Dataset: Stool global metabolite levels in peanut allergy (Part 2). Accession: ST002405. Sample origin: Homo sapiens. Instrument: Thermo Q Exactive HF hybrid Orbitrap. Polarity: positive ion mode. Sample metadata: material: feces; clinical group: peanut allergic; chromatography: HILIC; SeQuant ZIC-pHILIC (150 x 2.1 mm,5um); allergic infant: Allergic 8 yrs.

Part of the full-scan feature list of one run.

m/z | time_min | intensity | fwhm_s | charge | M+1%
84.0814 | 19.34 | 5.9e6 | 36 | 1 | 4
132.1133 | 19.41 | 2.6e6 | 25 | 1 | 2
136.0970 | 19.41 | 1.2e6 | 25 | 1 | 3
102.0919 | 19.57 | 1.1e6 | 34 | 1 | 3
146.1178 | 19.67 | 1.7e7 | 36 | 1 | 5
162.1126 | 19.89 | 7.9e6 | 28 | 1 | 5
100.1126 | 20.21 | 1.7e6 | 63 | - | -
175.1191 | 20.33 | 2.7e7 | 33 | 1 | 7
185.1274 | 20.44 | 1.3e7 | 33 | - | -
244.1405 | 20.89 | 9.6e5 | 23 | 1 | 3
137.9841 | 21.85 | 7.9e5 | 444 | - | -
139.0180 | 23.18 | 3.9e6 | 896 | 1 | 2
188.1759 | 23.90 | 4.3e6 | 280 | - | -
135.1018 | 24.14 | 9.9e5 | 494 | 1 | 2
97.9919 | 24.59 | 1.0e6 | 480 | 1 | 1
180.0882 | 26.32 | 9.6e5 | 53 | - | -
128.9538 | 26.34 | 7.0e6 | 58 | 1 | 0
168.9462 | 26.34 | 1.7e6 | 86 | 1 | 1
144.9277 | 27.23 | 1.3e6 | 15 | 1 | 1
84.9119 | 27.32 | 1.9e6 | 28 | - | -
86.9093 | 27.32 | 7.9e5 | 24 | - | -
78.9564 | 27.43 | 1.6e6 | 63 | - | -
160.9015 | 27.53 | 6.6e6 | 47 | - | -
438.7888 | 27.57 | 9.6e5 | 10 | - | -
176.8754 | 27.65 | 5.8e7 | 27 | 1 | 1
94.9302 | 27.65 | 5.0e7 | 33 | - | -
96.9282 | 27.65 | 8.4e6 | 33 | - | -
79.9904 | 27.67 | 4.0e6 | 31 | 1 | 1
376.7875 | 27.69 | 1.6e6 | 19 | 1 | 2
338.8319 | 27.71 | 5.4e6 | 22 | 1 | 1
138.9195 | 27.71 | 5.4e6 | 33 | - | -
276.8316 | 27.71 | 4.9e6 | 24 | 1 | 1
232.8419 | 27.71 | 3.8e6 | 24 | - | -
314.7873 | 27.71 | 1.2e6 | 21 | - | -
238.8758 | 27.71 | 1.2e6 | 25 | - | -
438.7873 | 27.71 | 1.1e6 | 21 | 1 | 5
216.8680 | 27.71 | 8.0e5 | 34 | - | -
250.0510 | 27.88 | 2.9e6 | 60 | - | -
144.9277 | 28.41 | 1.1e6 | 40 | - | -
97.9919 | 28.61 | 1.0e6 | 38 | - | -
